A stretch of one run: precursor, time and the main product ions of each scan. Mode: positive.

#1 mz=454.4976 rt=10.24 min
+++, > 30 %: [454.4969 / 452.5172]
++, 5–30 %: [226.2510 / 254.2831 / 436.4875 / 282.3112 / 230.2457 / 258.2747 / 198.2240]
+, ≤ 5 %: [452.3022 / 338.9576 / 438.4962 / 313.2718 / 241.9491 / 301.1412 / 227.2567 / 439.2921 / 254.7252 / 259.2752 / 411.2858 / 411.4269 / 434.1495 / 166.1029 / 284.3220 / 182.0784 / 201.1176 / 229.8000 / 255.2847]

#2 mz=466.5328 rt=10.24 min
+++, > 30 %: [466.5344]
++, 5–30 %: [253.2585 / 404.3374 / 104.9700 / 135.1156 / 111.0949 / 377.3288 / 164.0802 / 113.1300 / 251.1498 / 233.2175 / 235.0577 / 242.3017 / 407.9828 / 287.1665 / 296.3314 / 291.1565 / 109.1115 / 322.3432 / 394.2290 / 268.2921 / 353.1450 / 293.1713 / 148.1171 / 181.0847 / 293.2019 / 363.3935 / 362.1252]

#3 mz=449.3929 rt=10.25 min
+++, > 30 %: [447.2946 / 237.1070 / 110.0749 / 125.0608 / 277.1582 / 164.9546 / 173.0760 / 263.1274 / 242.2801 / 429.3461 / 149.0183 / 313.1733 / 404.3773 / 319.1535 / 401.3471 / 135.0763 / 113.0920 / 266.2286 / 321.2770 / 161.1324 / 279.1506 / 173.1126 / 243.0604 / 323.1145 / 365.2260 / 447.4075 / 215.0945 / 388.1471]

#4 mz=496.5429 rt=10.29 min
+++, > 30 %: [496.5433 / 494.5595]
++, 5–30 %: [258.2764 / 282.3167 / 415.4574 / 146.1836 / 286.3036 / 405.2141 / 214.2387 / 207.1699 / 110.0772 / 241.2637 / 242.2880 / 271.3259 / 187.0362 / 269.2932 / 478.5338 / 229.1982 / 313.1705 / 311.1511 / 321.1281 / 381.2511 / 417.3719 / 258.3041 / 323.2188 / 478.5091 / 479.5305 / 163.0256]

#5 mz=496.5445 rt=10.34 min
+++, > 30 %: [496.5435]
++, 5–30 %: [494.5533 / 494.5651 / 240.2635 / 254.2844 / 269.3168 / 270.3191 / 479.5448 / 478.5265 / 123.1365 / 222.2335 / 205.0831 / 233.2233 / 202.2125 / 165.0910 / 299.1640 / 494.4764 / 193.0780 / 177.0945 / 286.3043 / 194.0764 / 258.2721 / 268.2943 / 282.1004 / 294.2712 / 190.1559 / 149.0982 / 250.1644]

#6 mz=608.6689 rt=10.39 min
+++, > 30 %: [282.3136 / 283.3153]
++, 5–30 %: [520.5836 / 482.5255 / 350.3902 / 268.3018 / 165.1157 / 521.5908 / 311.3050 / 144.1120 / 371.3910 / 171.1318 / 600.3760 / 214.1454 / 256.1964 / 298.1411 / 606.4747 / 133.0810 / 254.2783 / 576.3087 / 538.6056 / 284.3156 / 309.3022 / 422.4727 / 240.2857 / 270.2985 / 354.3903 / 608.6625]

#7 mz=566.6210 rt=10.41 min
+++, > 30 %: [181.0467 / 282.3123 / 408.3621 / 199.0608 / 282.2763]
++, 5–30 %: [172.0786 / 310.3050 / 350.3752 / 327.3316 / 283.3196 / 311.2962 / 270.2787 / 351.3816 / 391.3436 / 419.3310 / 163.9453 / 227.0813 / 521.4464 / 566.6224 / 352.3836 / 240.2704 / 268.2972 / 281.2878 / 564.6062 / 510.5657 / 346.3610 / 454.3128 / 455.1987]

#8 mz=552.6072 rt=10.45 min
+++, > 30 %: [254.2836 / 282.3128 / 464.5213 / 283.3150 / 226.2489]
++, 5–30 %: [550.6237 / 268.3099 / 552.6061 / 255.2823 / 109.0687 / 270.2762 / 311.2906 / 181.0466 / 139.0794 / 186.9410 / 91.1272 / 240.2685 / 240.1591 / 280.3474 / 264.2700 / 316.3260 / 511.5503 / 211.0960 / 277.0986 / 355.2811 / 241.2724 / 182.0473 / 299.3226]

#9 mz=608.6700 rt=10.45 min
+++, > 30 %: [282.3124]
++, 5–30 %: [268.2935 / 124.0869 / 283.3167 / 492.5510 / 283.2625 / 520.5874 / 349.2039 / 521.6205 / 608.6744 / 277.1383 / 288.3211 / 402.2177 / 165.1121 / 378.1361 / 256.2661 / 521.5834 / 494.5780 / 300.2794 / 147.0618 / 236.1652 / 151.0781 / 254.2780 / 299.1713 / 454.5158 / 267.1115 / 342.3696 / 519.8198]

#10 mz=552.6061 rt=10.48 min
+++, > 30 %: [282.3150 / 254.2823 / 465.5161 / 464.5175 / 311.2920 / 482.5337]
++, 5–30 %: [255.2857 / 264.2679 / 493.5575 / 550.6273 / 270.3082 / 283.3156 / 268.2977 / 552.6074 / 271.2797 / 308.1649 / 270.2741 / 99.0448 / 141.0220 / 222.0177 / 521.5819 / 408.4490 / 255.1856 / 297.2082 / 492.5508 / 227.2540 / 549.5184 / 236.2662]

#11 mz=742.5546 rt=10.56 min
+++, > 30 %: [184.0710 / 601.5162]
++, 5–30 %: [603.5358 / 185.0762 / 599.5335 / 602.5193 / 164.0058 / 263.2465 / 604.5361 / 418.3256 / 682.4763 / 272.2426 / 120.0920 / 151.1073 / 425.2000 / 265.2434 / 738.5006 / 207.1722 / 287.2655 / 339.2978 / 104.1084 / 163.1469 / 600.5369 / 699.5942 / 146.9950 / 146.0006 / 723.7473 / 120.9605]

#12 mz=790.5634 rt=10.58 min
+++, > 30 %: [184.0729]
++, 5–30 %: [747.5016 / 725.5561 / 369.3489 / 55.0584 / 164.0094 / 605.5392 / 604.5292 / 745.5044 / 787.5679 / 355.2822 / 731.4816 / 788.5723 / 185.0765 / 648.5353 / 420.2483 / 524.3814 / 120.9653 / 186.0783 / 146.9924 / 628.5398 / 652.5507 / 650.5262 / 666.4825 / 604.5732 / 85.8794 / 666.5634 / 651.5254]

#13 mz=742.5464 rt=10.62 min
+++, > 30 %: [184.0729]
++, 5–30 %: [601.5200 / 603.5258 / 185.0725 / 164.0081 / 234.1509 / 132.1016 / 682.4850 / 146.9826 / 739.6473 / 264.2655 / 600.5083 / 330.2755 / 146.0083 / 604.5398 / 573.4689 / 123.1193 / 125.0033 / 704.4575 / 256.9832 / 503.3484 / 739.5403 / 339.2972 / 362.2774 / 600.5570 / 684.5469 / 148.1875 / 306.2721]

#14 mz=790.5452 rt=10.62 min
+++, > 30 %: [184.0717]
++, 5–30 %: [164.0071 / 651.5926 / 725.5723 / 339.2878 / 261.1744 / 604.5219 / 270.2269 / 185.0817 / 790.5405 / 365.2952 / 109.0993 / 653.5407 / 786.5468 / 788.5717 / 124.9984 / 201.1631 / 203.1811 / 551.1559]
+, ≤ 5 %: [309.1872 / 647.5026 / 313.1072 / 463.2159 / 726.5660 / 749.5527 / 353.1607 / 579.5445 / 441.2242]

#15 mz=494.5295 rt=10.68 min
+++, > 30 %: [494.5295]
++, 5–30 %: [492.5532 / 124.0846 / 209.0792 / 117.0727 / 224.8192 / 254.2856 / 419.2328 / 190.1671 / 378.2133 / 268.2958 / 439.1894 / 135.0786 / 242.2490 / 249.1815 / 125.0963 / 256.2623 / 134.0732 / 244.2585 / 257.2534 / 268.2692 / 325.3155 / 423.3985 / 478.5267 / 492.2362 / 169.1549 / 196.1060 / 317.1926]

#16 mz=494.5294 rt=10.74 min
+++, > 30 %: [494.5309]
++, 5–30 %: [268.2981 / 240.2667 / 254.2860 / 242.2767 / 477.4832 / 492.5486 / 433.6936 / 267.2899 / 334.3182 / 253.9039 / 162.9413 / 454.2908 / 125.1318 / 255.2391 / 256.3009 / 257.2692 / 351.3837 / 452.3102 / 264.2924 / 270.3133 / 474.3177 / 474.3610 / 165.1281 / 348.1309 / 423.4596 / 226.2429 / 313.1237]

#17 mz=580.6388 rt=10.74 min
+++, > 30 %: [282.3113 / 254.2824]
++, 5–30 %: [255.2835 / 510.5598 / 283.3148 / 580.6318 / 492.5452 / 191.1083 / 578.6481 / 283.2891 / 493.5465 / 182.0165 / 233.2234 / 493.2478 / 142.1689 / 179.1771 / 284.2882 / 435.4298 / 277.1371 / 324.3466 / 305.2423 / 526.5560 / 111.1220 / 324.1512 / 301.1408 / 124.0846 / 133.0853 / 494.4803]

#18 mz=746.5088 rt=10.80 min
+++, > 30 %: [184.0732 / 164.0066 / 746.5078 / 703.4598 / 603.5407 / 704.4777]
++, 5–30 %: [361.2701 / 583.5079 / 120.9661 / 744.8468 / 604.5413 / 705.4966 / 607.5022 / 390.2747 / 185.0028 / 186.0804 / 587.5607 / 464.3190 / 187.1149 / 149.1323 / 480.1802 / 67.9229 / 307.1520 / 374.1959 / 279.2700 / 111.1158 / 175.1452 / 463.2246]

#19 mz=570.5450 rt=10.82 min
+++, > 30 %: [311.2925]
++, 5–30 %: [312.2967 / 122.0824 / 570.5469 / 283.2617 / 282.3122 / 388.3387 / 283.3178 / 313.2992 / 284.2636]
+, ≤ 5 %: [325.1604 / 311.2105 / 124.0868 / 242.2445 / 104.0696 / 286.8375 / 279.9812]

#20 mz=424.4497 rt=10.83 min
+++, > 30 %: [424.4474]
++, 5–30 %: [123.0419 / 200.1966 / 242.2520 / 133.0578 / 219.0949 / 125.0829 / 205.0462 / 134.9977 / 281.0932 / 109.0998 / 139.0741 / 181.0498 / 271.0861 / 284.1508 / 349.1702 / 258.2681 / 138.1381 / 211.0930 / 219.0243 / 191.1083 / 111.0801 / 163.1469 / 233.1141 / 137.0516 / 228.2364 / 135.0762 / 161.1373]

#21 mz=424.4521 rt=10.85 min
+++, > 30 %: [424.4479]
++, 5–30 %: [201.2021 / 123.0462 / 281.1301 / 127.0940 / 216.0926 / 121.1049 / 151.1123 / 228.2257 / 197.0955 / 200.1405 / 294.8174 / 251.1655 / 177.1396 / 212.1051 / 213.1079 / 283.0798 / 325.1686 / 287.1679 / 150.9877 / 183.0614 / 381.2696 / 265.1075 / 373.7962 / 162.9998 / 173.1308 / 253.1598 / 200.2009]

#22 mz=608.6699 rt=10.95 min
+++, > 30 %: [282.3135]
++, 5–30 %: [520.5778 / 608.6641 / 283.3176 / 355.0565 / 286.3068 / 125.1433 / 303.2287 / 492.5504 / 521.5754 / 166.0969 / 464.5222 / 127.0931 / 268.3008 / 269.3031 / 538.6021 / 255.2835 / 305.2118 / 512.5749 / 148.1003 / 219.1778 / 231.1885 / 606.6855 / 319.2569 / 450.4574 / 283.2643 / 151.0955 / 606.3722]

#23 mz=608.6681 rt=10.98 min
+++, > 30 %: [282.3158 / 283.3149]
++, 5–30 %: [268.2996 / 608.6735 / 520.5837 / 133.0884 / 254.2844 / 552.6215 / 538.5876 / 269.3173 / 164.0807 / 494.5590 / 284.3188 / 137.0615 / 166.0932 / 115.0752 / 563.4650 / 231.1527 / 240.1446 / 337.0548 / 401.2868 / 219.0958 / 307.2856 / 286.3066 / 454.5014 / 123.0886 / 183.1051 / 99.0450]

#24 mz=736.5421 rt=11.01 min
+++, > 30 %: [184.0716]
++, 5–30 %: [185.0760 / 597.4830 / 164.0072 / 479.3766 / 551.4365 / 360.2527 / 607.3975 / 283.1678 / 339.3211 / 681.4930 / 255.2371 / 163.0740 / 664.4589 / 733.5552 / 377.3261 / 523.3625 / 383.3269 / 695.4692 / 733.4293 / 311.1409 / 184.1019 / 124.0453 / 560.5057 / 598.4989 / 599.5206 / 734.8566 / 146.9972]

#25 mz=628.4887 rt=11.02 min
+++, > 30 %: [560.4999 / 561.5042]
++, 5–30 %: [562.5049 / 271.1167 / 124.0895 / 561.5745 / 177.1694 / 263.2024 / 144.0766 / 560.6704 / 366.1319 / 100.0743 / 339.3321 / 439.2103 / 311.1409 / 319.2220 / 337.1716 / 311.2005 / 626.5830 / 287.0342 / 313.1392 / 419.2548 / 518.3632 / 349.2386 / 255.2307 / 297.1267 / 365.3070 / 392.6768]

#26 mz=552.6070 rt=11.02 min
+++, > 30 %: [282.3154 / 255.2838 / 254.2832]
++, 5–30 %: [464.5194 / 283.3172 / 465.5249 / 226.2542 / 520.5713 / 286.3088 / 124.0851 / 209.0829 / 212.2477 / 360.3847 / 238.0760 / 227.2466 / 270.3089 / 109.0994 / 108.9624 / 482.5298 / 333.3355 / 226.9561 / 268.2974 / 271.3262 / 496.5311 / 321.1249 / 367.4072 / 550.5873 / 130.0604]

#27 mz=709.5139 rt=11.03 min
+++, > 30 %: [184.0731 / 663.4604 / 607.3900 / 664.4575 / 551.3292 / 608.3885 / 185.0746 / 495.2658 / 552.3287]
++, 5–30 %: [609.4039 / 479.3548 / 551.4408 / 125.0035 / 97.0886 / 135.0744 / 551.3810 / 165.0880 / 126.0055 / 608.5436 / 688.4798 / 665.2659 / 173.0771 / 124.1183 / 191.0707 / 239.1414 / 291.1168 / 549.3474 / 607.5143]

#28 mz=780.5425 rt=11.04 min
+++, > 30 %: [184.0721 / 124.0880 / 607.3997]
++, 5–30 %: [387.2854 / 146.9819 / 663.4572 / 122.0979 / 185.0828 / 664.4658 / 118.0902 / 780.5468 / 117.0641 / 361.2722 / 721.4775 / 385.2694 / 597.4983 / 123.0926 / 115.0925 / 386.2766 / 115.8803 / 132.0879 / 393.2900 / 576.6340 / 392.2973 / 105.0722 / 379.1698 / 117.1053 / 114.1349]

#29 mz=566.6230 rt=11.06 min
+++, > 30 %: [282.3144 / 311.2927 / 262.2531]
++, 5–30 %: [283.2551 / 283.3185 / 566.6174 / 254.2833 / 564.6315 / 510.5596 / 296.3318 / 263.2471 / 268.2939 / 511.5703 / 520.5844 / 478.5381 / 506.5686 / 280.2545 / 122.0805 / 205.0979 / 264.1574 / 284.3140 / 305.8859 / 433.1816 / 223.1686 / 255.2811 / 301.1451 / 403.3235 / 286.3000]

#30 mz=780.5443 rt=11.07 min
+++, > 30 %: [184.0717 / 780.5488]
++, 5–30 %: [664.4625 / 721.4822 / 385.2667 / 551.3366 / 387.2897 / 663.4493 / 185.0748 / 361.2464 / 362.2772 / 125.0944 / 607.3988 / 722.4643 / 118.0838 / 146.9846 / 123.0895 / 115.0857 / 177.1241 / 375.1702 / 116.1072 / 116.0823 / 122.1047 / 147.8175 / 189.1574 / 361.3055 / 397.1833 / 124.0853]

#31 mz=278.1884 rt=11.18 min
+++, > 30 %: [234.1248 / 221.1215]
++, 5–30 %: [149.0215 / 262.1557 / 249.1476 / 248.1394 / 186.1259 / 235.1264 / 278.1862 / 207.1000 / 236.1378 / 144.0790 / 120.0812 / 106.0706 / 222.1285 / 143.0735 / 200.1434 / 203.1637 / 263.1649 / 179.0842 / 199.1292 / 237.1009 / 121.1006 / 103.0545 / 109.0991 / 186.1537 / 198.0819 / 201.1514]

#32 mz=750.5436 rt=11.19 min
+++, > 30 %: [361.2709 / 164.0069 / 362.2790 / 389.2998]
++, 5–30 %: [750.5441 / 748.8535 / 203.1732 / 390.2800 / 705.4774 / 184.0733 / 747.5086 / 707.4929 / 364.2593 / 387.2834 / 269.2259 / 392.2856 / 280.2761 / 748.5009 / 153.8047 / 386.2384 / 292.7699 / 695.4652 / 363.2887 / 233.1873 / 364.2877 / 157.1017 / 391.2864 / 133.0992]

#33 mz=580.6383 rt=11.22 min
+++, > 30 %: [282.3142 / 254.2816 / 492.5458 / 255.2810]
++, 5–30 %: [311.2906 / 298.3073 / 493.5416 / 283.3218 / 274.1708 / 577.9446 / 131.0112 / 154.0953 / 197.0365 / 251.0997 / 207.2062 / 299.3152 / 367.3936 / 128.1086 / 578.6534 / 268.2909 / 83.9668 / 156.1203 / 205.1569 / 227.0116 / 405.3802 / 286.3038 / 363.2903 / 241.2719]

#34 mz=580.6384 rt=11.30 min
+++, > 30 %: [282.3147 / 254.2813 / 283.3202 / 580.6385 / 492.5490]
++, 5–30 %: [510.5636 / 268.2972 / 254.3136 / 255.2870 / 311.2906 / 310.2963 / 520.5828 / 496.5794 / 464.5241 / 578.5115 / 301.1501 / 189.2314 / 310.3460 / 469.6942 / 511.5876 / 380.4172 / 577.3838 / 187.1780 / 200.9292 / 284.2892 / 298.3119 / 350.1824 / 480.5520]

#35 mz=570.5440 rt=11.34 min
+++, > 30 %: [311.2921]
++, 5–30 %: [312.2953 / 283.3145 / 570.5415 / 242.2426 / 282.3133 / 283.2599 / 511.5657 / 104.0719 / 284.2628 / 251.8558 / 256.2565 / 135.0485]
+, ≤ 5 %: [388.3377 / 124.0873 / 107.0266 / 157.0932 / 335.2168 / 311.2535 / 484.5327 / 309.2773 / 156.1827 / 177.0893 / 251.1497 / 384.3770 / 122.0780 / 239.0852 / 254.2791]

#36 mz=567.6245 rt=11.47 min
+++, > 30 %: [311.2924 / 282.3131]
++, 5–30 %: [254.2823 / 510.5616 / 242.2487 / 283.3223 / 283.2618 / 226.2542 / 240.2693 / 268.2942 / 312.2980 / 164.9064 / 255.2835 / 521.6053 / 520.5742 / 327.1401 / 118.9298 / 232.7932 / 253.0945 / 286.2699 / 492.5484 / 158.9626 / 124.0858 / 258.2784 / 282.2483 / 480.2249 / 268.3187 / 269.3009]

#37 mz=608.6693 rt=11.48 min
+++, > 30 %: [282.3134]
++, 5–30 %: [520.5767 / 283.3169 / 510.5650 / 268.3011 / 454.4999 / 444.0129 / 494.5652 / 538.5905 / 326.3098 / 177.0922 / 608.6650 / 123.0464 / 116.1135 / 130.1553 / 227.2520 / 271.1913 / 425.2102 / 521.5881 / 605.8922 / 409.2328 / 338.3726 / 378.3762 / 606.6370 / 283.2574 / 92.0784 / 311.2892 / 236.2632]

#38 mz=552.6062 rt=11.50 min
+++, > 30 %: [282.3138 / 254.2825 / 264.2679 / 283.3182 / 268.2974]
++, 5–30 %: [265.2699 / 250.2504 / 465.5262 / 464.5183 / 226.2515 / 255.2860 / 252.2662 / 282.2797 / 492.5485 / 550.6285 / 493.5632 / 552.6035 / 520.5815 / 482.5327 / 521.5850 / 506.5627 / 223.1029 / 210.2219 / 162.9186 / 171.0033 / 227.2567 / 243.2897 / 107.0822]

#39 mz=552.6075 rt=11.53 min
+++, > 30 %: [282.3139 / 254.2821 / 264.2664]
++, 5–30 %: [226.2522 / 464.5172 / 255.2894 / 550.6379 / 268.2975 / 283.3172 / 250.2529 / 552.6022 / 482.5252 / 209.1340 / 265.2670 / 193.0807 / 264.3152 / 465.5179 / 253.3123 / 193.9577 / 278.2846 / 184.1199 / 284.2941 / 114.1280 / 357.2472 / 123.1169 / 285.2916 / 396.4464 / 408.4529]

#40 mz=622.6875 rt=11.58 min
+++, > 30 %: [622.6832 / 254.2831 / 618.8528 / 619.5922 / 298.3172 / 179.1214 / 620.0352 / 343.1866 / 184.9488 / 361.1840 / 253.0908 / 253.1351 / 267.2870 / 489.3271 / 189.0094 / 240.2608 / 296.3279 / 352.3199 / 354.2515]
++, 5–30 %: [343.2713 / 356.1921 / 620.4938 / 620.6194 / 137.0145 / 191.0645 / 282.1542 / 465.1977 / 496.5737]

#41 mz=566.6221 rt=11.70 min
+++, > 30 %: [282.3131 / 311.2928 / 283.3122 / 510.5620]
++, 5–30 %: [520.5762 / 566.6237 / 254.2842 / 283.2576 / 521.5792 / 242.2452 / 240.2666 / 268.2919 / 436.5031 / 492.5396 / 412.3337 / 166.1358 / 478.5218 / 226.9548 / 166.0999 / 203.9856 / 261.8901 / 100.1056 / 252.1015 / 266.1373 / 227.2528 / 268.1613 / 563.2826 / 174.9950]

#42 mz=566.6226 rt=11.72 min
+++, > 30 %: [311.2932 / 282.3118 / 283.3155 / 254.2814]
++, 5–30 %: [520.5788 / 226.2533 / 296.3281 / 510.5602 / 566.6179 / 270.3147 / 521.5876 / 256.2834 / 240.2642 / 511.5739 / 242.2493 / 512.5673 / 563.3879 / 267.1230 / 129.1459 / 304.3232 / 283.2566 / 133.0855 / 309.1588 / 329.1561 / 163.1065 / 181.1196 / 241.2677 / 270.2735]

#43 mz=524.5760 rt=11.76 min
+++, > 30 %: [282.3177 / 254.2815 / 524.5728 / 522.5995]
++, 5–30 %: [226.2505 / 266.2853 / 436.4973 / 269.3061 / 464.5103 / 124.0893 / 283.3110 / 240.2687 / 492.5498 / 187.9891 / 268.2990 / 90.9529 / 133.0971 / 405.2899 / 320.1099 / 193.0841 / 286.3242 / 506.5594 / 151.1468 / 166.0980 / 181.0850 / 281.1039 / 125.0788 / 254.3179]

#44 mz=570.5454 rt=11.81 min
+++, > 30 %: [311.2922]
++, 5–30 %: [312.2930 / 283.2594 / 570.5434 / 313.2990 / 242.2493 / 282.3127 / 284.3230 / 283.3181]
+, ≤ 5 %: [127.0605 / 207.1811 / 568.6235 / 312.3536 / 521.5867 / 304.2713 / 256.2711 / 124.0870 / 139.1470 / 269.3059 / 311.3822 / 345.1820 / 144.9915 / 153.1621 / 262.7280 / 151.0099 / 284.2854 / 284.2619 / 507.5574]

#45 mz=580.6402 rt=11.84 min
+++, > 30 %: [282.3146 / 254.2827 / 492.5493 / 283.3168 / 580.6319]
++, 5–30 %: [510.5704 / 255.2849 / 335.1815 / 137.0614 / 520.5809 / 240.2708 / 423.2322 / 493.5474 / 112.9930 / 253.8669 / 327.3310 / 238.1311 / 242.2807 / 315.2248 / 189.1248 / 142.1599 / 324.2813 / 378.2184 / 578.5643 / 176.0783 / 432.3593 / 455.5028 / 115.0559]

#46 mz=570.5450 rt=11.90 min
+++, > 30 %: [311.2915 / 312.2945]
++, 5–30 %: [282.3124 / 226.2490 / 266.1604 / 276.2389 / 295.1674 / 283.2598 / 284.3152 / 134.9238 / 565.4368 / 570.5416 / 284.2688 / 104.0719 / 283.3133 / 227.9505 / 465.5234 / 314.1782 / 166.0951 / 265.2758 / 106.8909 / 263.1240 / 512.5621 / 255.1313 / 313.2971 / 312.1609 / 501.4445 / 455.3678]

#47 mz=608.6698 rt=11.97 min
+++, > 30 %: [282.3133]
++, 5–30 %: [520.5870 / 283.3177 / 268.2928 / 482.5262 / 539.6063 / 329.1555 / 270.3132 / 455.4893 / 554.5898 / 492.5456 / 139.0721 / 260.1858 / 235.1373 / 240.2736 / 269.3028 / 464.5085 / 124.0871 / 197.1532 / 271.1195 / 295.1559 / 425.2420 / 144.0931 / 447.1308]
+, ≤ 5 %: [254.2819 / 297.2770 / 338.3677 / 103.1395]

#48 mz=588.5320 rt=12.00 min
+++, > 30 %: [588.5321]
++, 5–30 %: [585.5232 / 195.1242 / 543.4727 / 325.3153 / 283.1502 / 542.7686 / 111.0908 / 133.9905 / 157.1606 / 291.1939 / 457.4023 / 542.1805 / 124.1025 / 283.1101 / 361.0594 / 474.3573 / 117.0534 / 225.1086 / 168.1123 / 280.1978 / 452.9960 / 263.2307 / 390.2570 / 210.0116 / 297.3349 / 521.3529 / 217.1020]

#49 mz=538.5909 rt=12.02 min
+++, > 30 %: [254.2825 / 282.3138]
++, 5–30 %: [492.5486 / 299.3017 / 493.5527 / 482.5239 / 282.2747 / 536.6158 / 240.2676 / 536.3314 / 255.2881 / 283.3133 / 268.2927 / 281.2996 / 124.0967 / 536.5663 / 283.2803 / 237.1160 / 538.5907 / 255.0899 / 215.8821 / 233.1505 / 280.3006 / 123.1167 / 222.2632 / 135.0415 / 164.0825 / 288.1386]

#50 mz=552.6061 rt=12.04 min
+++, > 30 %: [282.3113 / 254.2800 / 464.5149 / 283.3154]
++, 5–30 %: [240.2672 / 266.2803 / 534.5547 / 552.6075 / 465.5184 / 550.6208 / 255.2838 / 226.2478 / 227.2513 / 296.3285 / 521.5745 / 268.2954 / 483.5236 / 124.0910 / 536.5825 / 122.9489 / 124.0445 / 510.5604 / 269.3012 / 109.1050 / 338.3767 / 89.9223 / 349.2030 / 549.2556]

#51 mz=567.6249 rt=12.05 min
+++, > 30 %: [264.2656 / 282.3141 / 265.2678 / 282.2731]
++, 5–30 %: [252.2628 / 510.5577 / 254.2831 / 311.2928 / 236.2328 / 520.5786 / 521.5855 / 253.2665 / 283.2748 / 264.3180 / 478.5260 / 264.1874 / 548.5374 / 295.1399 / 270.2746 / 564.5963 / 266.2668 / 211.1071 / 297.3368 / 567.6271 / 226.2547 / 122.0799 / 283.3193 / 285.2966]

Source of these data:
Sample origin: Homo sapiens
Acquired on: maXis
Study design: Sputum samples from a single cystic fibrosis patient were collected under a rapid response clinic during acute exacerbation events. The metabolomes of sputum at different collection times are profiled to track changes in the lung microbial and host metabolites.
Preparation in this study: Sputum metabolites extracted with ethyl acetate and methanol; LC-MS/MS on a maXis qTOF; molecular networking in GNPS.
Sample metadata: clinical group: cystic fibrosis; material: sputum
Title: Rapid Response CF94
Repository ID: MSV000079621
